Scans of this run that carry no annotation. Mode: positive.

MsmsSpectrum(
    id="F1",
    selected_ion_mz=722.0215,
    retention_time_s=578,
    ions=[(283.2623, 1.00), (311.2931, 0.94), (312.2957, 0.27), (284.2657, 0.21), (719.5443, 0.05), (377.2154, 0.04), (313.3017, 0.03)]
)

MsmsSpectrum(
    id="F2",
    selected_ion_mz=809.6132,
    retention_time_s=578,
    ions=[(173.1535, 1.00), (115.1120, 0.39), (117.0914, 0.35), (231.1945, 0.33), (233.1741, 0.24), (175.1334, 0.17), (371.2387, 0.16), (174.1567, 0.16), (369.2629, 0.16), (347.2748, 0.13), (429.2805, 0.13), (485.3391, 0.12), (227.2003, 0.12), (487.3221, 0.11)]
)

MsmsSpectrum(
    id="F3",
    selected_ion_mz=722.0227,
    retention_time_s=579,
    ions=[(311.2931, 1.00), (283.2619, 0.99), (312.2976, 0.21), (284.2662, 0.19), (255.2285, 0.07), (719.5392, 0.05), (109.1009, 0.05), (227.2004, 0.05), (285.2699, 0.04), (377.2145, 0.04), (421.2368, 0.03)]
)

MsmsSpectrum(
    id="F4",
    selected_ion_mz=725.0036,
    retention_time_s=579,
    ions=[(283.2620, 1.00), (311.2935, 0.83), (725.0022, 0.68), (284.2662, 0.29), (312.2987, 0.15), (255.2323, 0.11), (227.1984, 0.09), (377.2152, 0.06), (313.2995, 0.06), (177.1116, 0.04), (722.5449, 0.04), (722.0208, 0.04), (417.2312, 0.04), (421.2392, 0.03)]
)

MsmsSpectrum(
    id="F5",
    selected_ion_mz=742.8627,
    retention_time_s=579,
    ions=[(283.2621, 1.00), (173.1532, 0.70), (311.2931, 0.32), (117.0911, 0.20), (231.1932, 0.17), (371.2387, 0.17), (115.1125, 0.16), (177.1102, 0.16), (284.2649, 0.16), (429.2815, 0.15), (233.1738, 0.12), (312.2983, 0.12), (175.1325, 0.12), (737.5007, 0.12)]
)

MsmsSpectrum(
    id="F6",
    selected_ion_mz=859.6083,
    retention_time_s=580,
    ions=[(447.2921, 1.00), (409.2657, 0.88), (467.3053, 0.88), (233.1761, 0.78), (679.4564, 0.77), (859.6141, 0.71), (438.2879, 0.71), (563.3705, 0.69), (175.1326, 0.67), (496.3304, 0.66), (853.5797, 0.64), (525.3506, 0.62), (795.5432, 0.61), (737.5013, 0.59)]
)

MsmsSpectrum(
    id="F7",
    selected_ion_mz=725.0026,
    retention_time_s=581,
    ions=[(283.2628, 1.00), (725.0019, 0.91), (311.2943, 0.78), (284.2663, 0.31), (312.2977, 0.26), (227.2002, 0.15), (722.5826, 0.11), (361.2436, 0.11), (285.2701, 0.09), (333.1921, 0.08), (399.2372, 0.08), (255.2342, 0.07), (313.3043, 0.07), (199.1695, 0.07)]
)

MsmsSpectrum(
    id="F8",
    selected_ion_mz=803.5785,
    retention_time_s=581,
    ions=[(173.1544, 1.00), (801.5876, 0.38), (174.1549, 0.28), (115.1140, 0.23), (233.1738, 0.22), (231.1957, 0.20), (117.0928, 0.20), (369.2635, 0.16), (175.1309, 0.16), (800.5917, 0.15), (371.2405, 0.15), (309.2838, 0.15), (545.3741, 0.13), (487.3213, 0.13)]
)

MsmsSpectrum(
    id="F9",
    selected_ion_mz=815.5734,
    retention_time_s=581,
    ions=[(815.5729, 1.00), (173.1537, 0.14), (115.1129, 0.07), (369.2613, 0.06), (231.1954, 0.05), (429.2824, 0.04), (371.2383, 0.03), (174.1559, 0.03), (214.1552, 0.03), (289.2336, 0.03), (117.0912, 0.03), (427.3043, 0.03), (311.2195, 0.03), (812.5952, 0.03)]
)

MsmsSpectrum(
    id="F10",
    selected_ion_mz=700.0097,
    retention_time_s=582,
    ions=[(283.2623, 1.00), (311.2946, 0.93), (312.2980, 0.22), (284.2666, 0.19), (401.2321, 0.08), (361.2332, 0.06), (309.2761, 0.05), (133.0854, 0.04), (313.3020, 0.04), (631.4611, 0.04), (109.0997, 0.04), (697.5467, 0.03), (447.2735, 0.03)]
)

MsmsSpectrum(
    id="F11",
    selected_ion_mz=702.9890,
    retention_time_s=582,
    ions=[(311.2940, 1.00), (702.9899, 0.99), (283.2628, 0.96), (312.2981, 0.30), (284.2673, 0.26), (391.2456, 0.13), (285.2679, 0.10), (361.2336, 0.09), (701.4566, 0.09), (313.2982, 0.07), (377.2228, 0.06), (699.4615, 0.06), (700.5230, 0.06), (359.2179, 0.06)]
)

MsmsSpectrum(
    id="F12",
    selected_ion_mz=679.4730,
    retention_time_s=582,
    ions=[(283.2636, 1.00), (227.2020, 0.93), (677.4047, 0.72), (679.4637, 0.71), (467.3052, 0.67), (438.2852, 0.67), (255.2321, 0.64), (563.3754, 0.64), (496.3339, 0.54), (447.2957, 0.53), (525.8568, 0.52), (389.2480, 0.50), (525.3522, 0.48), (621.4161, 0.46)]
)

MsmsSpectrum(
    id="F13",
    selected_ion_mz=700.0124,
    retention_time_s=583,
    ions=[(283.2635, 1.00), (311.2946, 0.90), (284.2663, 0.27), (312.2970, 0.23), (697.5573, 0.09), (631.4689, 0.08), (361.2368, 0.06), (401.2321, 0.05), (391.2416, 0.04), (133.0868, 0.04), (377.2118, 0.04), (285.2674, 0.03), (313.2988, 0.03), (233.0793, 0.03)]
)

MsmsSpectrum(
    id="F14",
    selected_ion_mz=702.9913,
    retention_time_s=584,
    ions=[(283.2635, 1.00), (311.2945, 0.83), (702.9916, 0.81), (284.2663, 0.36), (312.2978, 0.24), (285.2675, 0.15), (377.2126, 0.12), (389.2271, 0.12), (361.2374, 0.11), (333.1897, 0.07), (309.2829, 0.07), (700.9788, 0.07), (403.2466, 0.07), (699.5214, 0.06)]
)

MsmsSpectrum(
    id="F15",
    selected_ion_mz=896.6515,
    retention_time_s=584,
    ions=[(438.2899, 1.00), (853.5865, 0.95), (554.3710, 0.93), (175.1328, 0.91), (117.0918, 0.90), (409.2643, 0.89), (467.3097, 0.83), (505.3363, 0.73), (447.2925, 0.73), (737.5089, 0.70), (496.3286, 0.70), (186.1238, 0.68), (641.4404, 0.65), (795.5447, 0.63)]
)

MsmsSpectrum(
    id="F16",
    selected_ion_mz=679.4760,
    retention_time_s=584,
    ions=[(283.2629, 1.00), (311.2948, 0.95), (284.2674, 0.38), (312.2973, 0.30), (467.8120, 0.27), (447.2919, 0.26), (563.3739, 0.25), (496.8344, 0.25), (505.3360, 0.25), (554.8705, 0.24), (525.3502, 0.23), (677.5217, 0.23), (389.2520, 0.22), (255.2305, 0.22)]
)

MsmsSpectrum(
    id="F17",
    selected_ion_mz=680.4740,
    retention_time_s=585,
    ions=[(283.2647, 1.00), (680.4758, 0.97), (311.2952, 0.69), (563.3782, 0.23), (284.2670, 0.22), (312.2993, 0.22), (467.3043, 0.20), (447.2945, 0.19), (117.0920, 0.19), (409.2668, 0.19), (621.4216, 0.18), (438.7906, 0.16), (438.2896, 0.16), (389.2519, 0.15)]
)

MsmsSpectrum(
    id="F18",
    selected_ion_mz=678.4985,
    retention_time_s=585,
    ions=[(311.2951, 1.00), (283.2639, 0.87), (312.2982, 0.21), (284.2690, 0.19), (389.2520, 0.16), (467.8141, 0.14), (447.2948, 0.13), (554.3750, 0.13), (438.2936, 0.12), (621.4200, 0.12), (505.3368, 0.12), (641.4354, 0.11), (676.5252, 0.10), (467.3108, 0.10)]
)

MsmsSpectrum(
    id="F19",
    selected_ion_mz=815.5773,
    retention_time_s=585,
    ions=[(815.5792, 1.00), (813.5898, 0.29), (173.1554, 0.17), (231.1938, 0.15), (331.6535, 0.12), (531.3339, 0.12), (487.3276, 0.11), (529.3215, 0.10), (305.1398, 0.08), (485.3546, 0.08), (309.2770, 0.07), (501.2910, 0.07), (371.2427, 0.07), (812.5931, 0.07)]
)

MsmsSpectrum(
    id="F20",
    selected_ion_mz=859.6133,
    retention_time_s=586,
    ions=[(467.8152, 1.00), (175.1340, 0.98), (447.2937, 0.69), (737.5006, 0.68), (583.3909, 0.65), (857.6238, 0.65), (117.0925, 0.64), (525.3508, 0.64), (157.1246, 0.57), (679.4608, 0.57), (554.3723, 0.56), (438.7873, 0.54), (496.3249, 0.54), (854.5970, 0.52)]
)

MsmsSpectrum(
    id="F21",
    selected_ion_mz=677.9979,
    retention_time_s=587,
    ions=[(283.2637, 1.00), (311.2954, 0.91), (284.2676, 0.25), (312.2981, 0.23), (447.2939, 0.12), (496.3347, 0.11), (675.5165, 0.10), (438.2907, 0.10), (563.3805, 0.09), (554.3730, 0.09), (505.3395, 0.08), (389.2510, 0.08), (621.4220, 0.08), (583.3913, 0.08)]
)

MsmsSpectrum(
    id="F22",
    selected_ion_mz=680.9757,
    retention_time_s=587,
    ions=[(680.9765, 1.00), (311.2953, 0.97), (283.2643, 0.76), (284.2665, 0.26), (312.2971, 0.22), (679.4660, 0.19), (583.3936, 0.18), (621.4236, 0.16), (496.3308, 0.15), (612.4132, 0.15), (505.3327, 0.15), (380.2466, 0.12), (525.8514, 0.12), (447.2933, 0.11)]
)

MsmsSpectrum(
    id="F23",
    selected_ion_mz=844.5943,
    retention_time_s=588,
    ions=[(844.5934, 1.00), (173.1540, 0.25), (115.1118, 0.12), (231.1938, 0.11), (214.1525, 0.07), (369.2613, 0.06), (371.2396, 0.06), (841.5785, 0.06), (233.1769, 0.05), (427.3025, 0.05), (487.3242, 0.05), (842.6202, 0.05), (429.2827, 0.04), (841.6008, 0.04)]
)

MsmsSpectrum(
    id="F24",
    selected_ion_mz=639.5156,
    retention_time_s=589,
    ions=[(639.5163, 1.00), (283.2571, 0.18), (637.5327, 0.18), (637.1891, 0.10), (117.0944, 0.09), (637.4510, 0.09), (151.1153, 0.08), (478.3184, 0.08), (147.1099, 0.08), (101.0778, 0.08), (415.2794, 0.08), (637.4927, 0.08), (347.2184, 0.07), (438.2956, 0.07)]
)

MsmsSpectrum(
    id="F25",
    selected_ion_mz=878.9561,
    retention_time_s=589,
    ions=[(283.2627, 1.00), (284.2670, 0.36), (853.5905, 0.29), (117.0921, 0.26), (438.2836, 0.25), (467.8083, 0.23), (795.5422, 0.22), (496.3310, 0.21), (467.3093, 0.20), (505.3335, 0.20), (670.9555, 0.19), (525.8545, 0.19), (409.2668, 0.19), (554.3694, 0.19)]
)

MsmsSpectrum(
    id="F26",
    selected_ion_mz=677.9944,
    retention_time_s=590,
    ions=[(283.2636, 1.00), (311.2936, 0.80), (447.2908, 0.52), (525.3546, 0.46), (117.0913, 0.45), (389.2539, 0.42), (438.2893, 0.36), (675.5144, 0.32), (467.3076, 0.31), (409.2675, 0.30), (563.3751, 0.29), (496.3294, 0.28), (621.4186, 0.28), (505.3369, 0.26)]
)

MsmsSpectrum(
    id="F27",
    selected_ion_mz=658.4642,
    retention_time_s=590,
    ions=[(317.1726, 1.00), (658.4620, 0.71), (311.2947, 0.66), (283.2628, 0.62), (284.2684, 0.27), (318.1758, 0.18), (312.2989, 0.16), (347.2188, 0.15), (348.2242, 0.11), (281.2450, 0.07), (361.2376, 0.07), (319.1848, 0.06), (115.0744, 0.06), (135.1211, 0.06)]
)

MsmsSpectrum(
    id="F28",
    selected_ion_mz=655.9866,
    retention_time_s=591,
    ions=[(311.2935, 1.00), (283.2620, 0.98), (317.1726, 0.69), (312.2975, 0.27), (284.2651, 0.16), (347.2207, 0.15), (318.1768, 0.15), (652.5577, 0.08), (653.5331, 0.07), (333.1879, 0.06), (167.1080, 0.06), (123.1160, 0.06), (123.0844, 0.05), (109.1000, 0.05)]
)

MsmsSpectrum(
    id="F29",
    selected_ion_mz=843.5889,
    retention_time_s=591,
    ions=[(843.5886, 1.00), (283.2620, 0.18), (173.1535, 0.11), (231.1969, 0.05), (284.2661, 0.05), (214.1526, 0.05), (115.1117, 0.04), (371.2394, 0.03), (429.2809, 0.03), (185.1330, 0.03), (841.6099, 0.03), (311.2181, 0.02), (487.3200, 0.02), (174.1561, 0.02)]
)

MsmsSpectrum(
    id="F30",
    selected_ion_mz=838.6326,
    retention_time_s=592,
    ions=[(283.2624, 1.00), (173.1526, 0.30), (284.2659, 0.17), (231.1947, 0.11), (117.0914, 0.08), (115.1118, 0.08), (233.1760, 0.07), (371.2407, 0.06), (429.2813, 0.05), (175.1323, 0.04), (214.1543, 0.04), (133.0841, 0.04), (177.1101, 0.04), (838.6441, 0.03)]
)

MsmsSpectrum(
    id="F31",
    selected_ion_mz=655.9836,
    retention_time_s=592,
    ions=[(283.2624, 1.00), (311.2934, 0.88), (317.1717, 0.75), (318.1772, 0.21), (284.2661, 0.19), (347.2208, 0.14), (653.5302, 0.13), (312.2972, 0.10), (315.1528, 0.09), (269.2447, 0.09), (345.2052, 0.05), (377.2171, 0.05), (123.1151, 0.05), (167.1036, 0.05)]
)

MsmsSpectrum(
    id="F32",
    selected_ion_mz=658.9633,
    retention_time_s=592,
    ions=[(317.1726, 1.00), (658.9638, 1.00), (283.2614, 0.74), (311.2942, 0.57), (318.1775, 0.36), (312.2964, 0.25), (284.2647, 0.24), (347.2188, 0.12), (117.0922, 0.10), (313.3016, 0.10), (377.2133, 0.10), (345.2016, 0.09), (467.8141, 0.08), (612.4042, 0.08)]
)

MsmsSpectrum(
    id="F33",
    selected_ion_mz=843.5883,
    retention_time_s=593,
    ions=[(843.5878, 1.00), (283.2625, 0.34), (284.2657, 0.09), (173.1534, 0.08), (231.1943, 0.05), (115.1110, 0.04), (214.1541, 0.03), (185.1329, 0.03), (117.0903, 0.03), (429.2808, 0.02), (371.2414, 0.02), (840.5930, 0.02), (840.0898, 0.02), (841.6104, 0.02)]
)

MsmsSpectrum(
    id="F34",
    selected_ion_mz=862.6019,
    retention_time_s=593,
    ions=[(283.2621, 1.00), (284.2666, 0.21), (860.9222, 0.11), (862.6133, 0.09), (311.2915, 0.08), (177.1129, 0.06), (133.0865, 0.06), (377.2108, 0.06), (117.0921, 0.05), (496.3306, 0.04), (859.6233, 0.04), (327.2910, 0.04), (612.4169, 0.04), (255.2327, 0.04)]
)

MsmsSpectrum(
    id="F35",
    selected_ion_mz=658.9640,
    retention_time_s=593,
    ions=[(317.1717, 1.00), (283.2618, 0.69), (658.9640, 0.68), (311.2941, 0.58), (318.1745, 0.30), (347.2147, 0.17), (312.2969, 0.13), (319.1845, 0.11), (269.2462, 0.11), (345.2038, 0.10), (506.3377, 0.10), (315.1570, 0.09), (505.3329, 0.09), (403.2292, 0.09)]
)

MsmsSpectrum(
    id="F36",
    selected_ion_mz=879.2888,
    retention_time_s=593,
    ions=[(447.2927, 1.00), (525.3489, 0.93), (844.0898, 0.92), (583.3908, 0.88), (175.1332, 0.87), (583.8956, 0.85), (496.3315, 0.83), (233.1742, 0.82), (737.4977, 0.80), (554.3691, 0.77), (795.5414, 0.77), (409.7641, 0.76), (843.5872, 0.74), (438.2847, 0.73)]
)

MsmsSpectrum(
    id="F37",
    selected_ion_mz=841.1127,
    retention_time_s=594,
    ions=[(283.2631, 1.00), (284.2668, 0.26), (173.1547, 0.19), (115.1120, 0.08), (231.1951, 0.08), (117.0926, 0.07), (839.3333, 0.06), (214.1534, 0.06), (133.0854, 0.05), (311.2945, 0.05), (429.2805, 0.05), (177.1131, 0.04), (255.2321, 0.04), (185.1344, 0.04)]
)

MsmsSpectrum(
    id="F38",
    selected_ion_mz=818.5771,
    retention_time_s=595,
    ions=[(283.2636, 1.00), (284.2667, 0.23), (818.5796, 0.04)]
)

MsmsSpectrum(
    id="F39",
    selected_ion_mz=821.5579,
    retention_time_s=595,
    ions=[(283.2638, 1.00), (821.5565, 0.33), (284.2678, 0.24), (377.2161, 0.04), (255.2310, 0.04), (818.5726, 0.03), (133.0874, 0.03), (311.2982, 0.03), (818.0757, 0.03)]
)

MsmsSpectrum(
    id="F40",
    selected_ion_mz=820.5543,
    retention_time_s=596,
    ions=[(283.2637, 1.00), (820.5547, 0.88), (284.2679, 0.30), (377.2172, 0.08), (255.2344, 0.08), (818.5705, 0.06), (421.2422, 0.05), (818.0733, 0.05), (327.2915, 0.04), (285.2662, 0.03), (333.1879, 0.03), (311.2961, 0.03)]
)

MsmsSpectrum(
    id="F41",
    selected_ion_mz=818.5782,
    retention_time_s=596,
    ions=[(283.2632, 1.00), (284.2664, 0.30), (311.2925, 0.08), (333.1878, 0.05), (818.5864, 0.04), (285.2720, 0.04), (377.2148, 0.03)]
)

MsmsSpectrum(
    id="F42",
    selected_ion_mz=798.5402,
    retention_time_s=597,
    ions=[(283.2640, 1.00), (798.5390, 0.71), (284.2656, 0.20), (285.2672, 0.09), (377.2095, 0.07), (158.9671, 0.05), (744.2613, 0.05), (744.5082, 0.05), (796.7515, 0.05), (796.4994, 0.04), (796.2485, 0.04), (90.9776, 0.04), (226.9520, 0.04), (311.2988, 0.04)]
)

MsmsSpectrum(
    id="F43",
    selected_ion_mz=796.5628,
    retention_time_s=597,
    ions=[(283.2640, 1.00), (284.2674, 0.39), (226.9518, 0.11), (158.9644, 0.09), (89.0605, 0.08), (796.5674, 0.08), (311.2924, 0.07), (621.8753, 0.07), (285.2728, 0.07), (371.3210, 0.06), (320.8675, 0.06), (377.2165, 0.06), (753.1050, 0.06), (149.1291, 0.06)]
)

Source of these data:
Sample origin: Homo sapiens
Acquired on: maXis
Preparation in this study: Skin sampled with 50% ethanol-soaked cotton swabs, extracted with 100% methanol, internal standards sulfamethizole and sulfachloropyridazine; reverse-phase C18 LC-MS, ESI positive, maXis Impact HD.
Time: clinic visit
Material: hand skin swab
Clinical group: transplant recipients, chronic illness
Treatment: immunosuppressant therapy after organ transplant
Side: Right
Method: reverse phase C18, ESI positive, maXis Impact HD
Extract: methanol 100%
Study: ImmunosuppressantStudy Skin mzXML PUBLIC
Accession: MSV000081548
